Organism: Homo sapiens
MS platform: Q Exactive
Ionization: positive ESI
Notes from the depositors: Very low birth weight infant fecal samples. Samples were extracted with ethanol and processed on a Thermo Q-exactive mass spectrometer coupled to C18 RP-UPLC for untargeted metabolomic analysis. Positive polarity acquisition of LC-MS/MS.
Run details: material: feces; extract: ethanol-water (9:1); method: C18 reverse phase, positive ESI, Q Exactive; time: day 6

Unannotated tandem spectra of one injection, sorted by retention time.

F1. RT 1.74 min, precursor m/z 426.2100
<mz_array>67.0440 70.0655 72.0812 97.0283 137.0597 140.0679 150.0776 167.0704 168.0738 213.0749 213.1241 238.9075 249.1149 295.1168 345.1334 346.1391 426.2147</mz_array>
<intensity_array>3 8 4 8 5 47 65 100 8 5 10 4 4 15 7 6 6</intensity_array>

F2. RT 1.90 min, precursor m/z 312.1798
<mz_array>159.0806 187.0755 189.0912 211.0755 212.0788 249.1123 250.1157 253.0857</mz_array>
<intensity_array>4 5 3 16 3 100 16 3</intensity_array>

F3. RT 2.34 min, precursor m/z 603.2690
<mz_array>85.0650 89.0599 137.0598 227.0590 245.0698 246.0733 263.0802 264.0844 268.0857 415.1643 416.1679</mz_array>
<intensity_array>9 3 5 18 99 9 46 3 3 100 20</intensity_array>

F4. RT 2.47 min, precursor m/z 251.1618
<mz_array>81.0702 95.0492 95.0858 104.1073 105.0336 105.0698 106.0369 145.0173 149.0599 163.0280 179.0018 181.0383 197.0123 207.0542 215.0229 229.0748 230.0702 231.0726 233.1533 251.1618</mz_array>
<intensity_array>1 2 1 1 34 1 3 1 6 6 2 1 6 5 1 2 26 2 1 100</intensity_array>

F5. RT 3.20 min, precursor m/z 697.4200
<mz_array>107.0858 109.1008 121.1012 122.9263 126.0552 130.9626 133.0860 140.0681 145.9834 186.0772 229.0753 247.0854 351.1844 353.2314 367.2099 369.1940 369.2329 370.1971 387.2061 388.2093 487.8419 621.0840</mz_array>
<intensity_array>5 5 5 3 5 3 5 17 4 5 40 8 8 42 23 100 5 16 68 16 4 4</intensity_array>

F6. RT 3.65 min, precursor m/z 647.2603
<mz_array>59.0497 89.0597 140.0680 247.0735 320.1381 321.1421 335.2191 336.2227 363.1568 364.1611 647.2625</mz_array>
<intensity_array>4 4 3 3 15 3 100 14 33 6 26</intensity_array>

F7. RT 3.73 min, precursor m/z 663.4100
<mz_array>89.0597 140.0686 211.0646 213.0798 229.0748 230.0786 231.0906 243.0901 247.0852 248.0891 251.0952 255.0905 261.1006 267.0901 269.1054 270.1086 285.1010 287.1164 333.1736 335.2201 351.1825 352.1860 369.1952 370.1985 381.1309 387.2052 392.2106 663.4181</mz_array>
<intensity_array>4 6 6 23 71 6 16 16 28 3 4 9 4 5 17 3 10 3 14 11 67 12 100 16 5 4 8 11</intensity_array>

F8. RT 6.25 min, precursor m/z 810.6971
<mz_array>57.0340 59.0496 67.0546 81.0701 82.0653 87.0442 95.0855 117.0911 184.0736 252.2682 262.2527 263.2565 264.2684 265.2719 282.2788 612.6097 630.6158</mz_array>
<intensity_array>3 12 2 3 3 4 2 3 3 10 11 2 100 14 8 2 4</intensity_array>

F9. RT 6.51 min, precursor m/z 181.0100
<mz_array>57.9353 98.9612 114.9560 116.9719 117.9810 121.0760 122.0712 125.9721 136.0870 138.1024 139.0866 139.0979 139.9879 140.0819 140.9959 141.0657 148.9618 164.0818</mz_array>
<intensity_array>4 11 3 100 4 2 3 5 2 5 3 5 91 7 18 4 3 9</intensity_array>

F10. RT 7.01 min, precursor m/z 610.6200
<mz_array>73.0472 91.0575 239.0944 281.2950 282.2784 283.2852 299.3052 300.3080 309.3262 310.3091 311.3140 327.3365 328.3408 355.0708 565.5677 566.5727</mz_array>
<intensity_array>2 10 3 38 100 13 27 4 31 81 25 27 4 9 31 13</intensity_array>

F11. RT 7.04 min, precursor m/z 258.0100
<mz_array>80.9482 87.9771 90.9768 104.0084 105.0039 124.0870 147.0139 148.0085 190.0202</mz_array>
<intensity_array>17 100 8 80 12 2 17 4 22</intensity_array>

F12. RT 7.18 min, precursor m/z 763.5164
<mz_array>59.0609 60.0449 101.0711 102.0743</mz_array>
<intensity_array>35 10 100 3</intensity_array>

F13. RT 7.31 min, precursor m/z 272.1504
<mz_array>64.9778 90.9766 124.0869 135.0035 148.0866 149.0709 162.9981 168.9679 184.8886 185.8866 189.1136 190.0969 204.1350 213.1133 214.0984 225.1093 230.1404 231.1240 231.1434 232.0695 232.1254 267.9570 269.1271 272.1502</mz_array>
<intensity_array>2 2 4 9 3 6 12 1 1 1 2 1 1 2 1 1 44 20 6 16 2 1 1 100</intensity_array>

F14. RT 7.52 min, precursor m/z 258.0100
<mz_array>80.9482 87.9772 90.9767 104.0084 105.0039 120.9872 124.0867 147.0142 148.0094 155.9644 190.0202</mz_array>
<intensity_array>8 100 7 75 11 2 2 13 4 5 25</intensity_array>

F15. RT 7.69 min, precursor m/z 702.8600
<mz_array>90.9768 158.9644 184.0737 226.9519 227.9552 294.9388 362.9269 430.9151</mz_array>
<intensity_array>54 58 4 100 3 4 13 3</intensity_array>

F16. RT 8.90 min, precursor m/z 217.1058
<mz_array>55.0548 56.9653 74.9753 111.0441 123.0804 125.0963 129.0541 129.0698 131.0014 149.0122 155.0698 157.0259 167.0228 173.0807 175.7871 176.9718 177.0072 194.9436 195.0184 217.1053</mz_array>
<intensity_array>3 3 2 15 3 3 6 3 33 100 23 19 16 25 3 5 76 33 11 86</intensity_array>
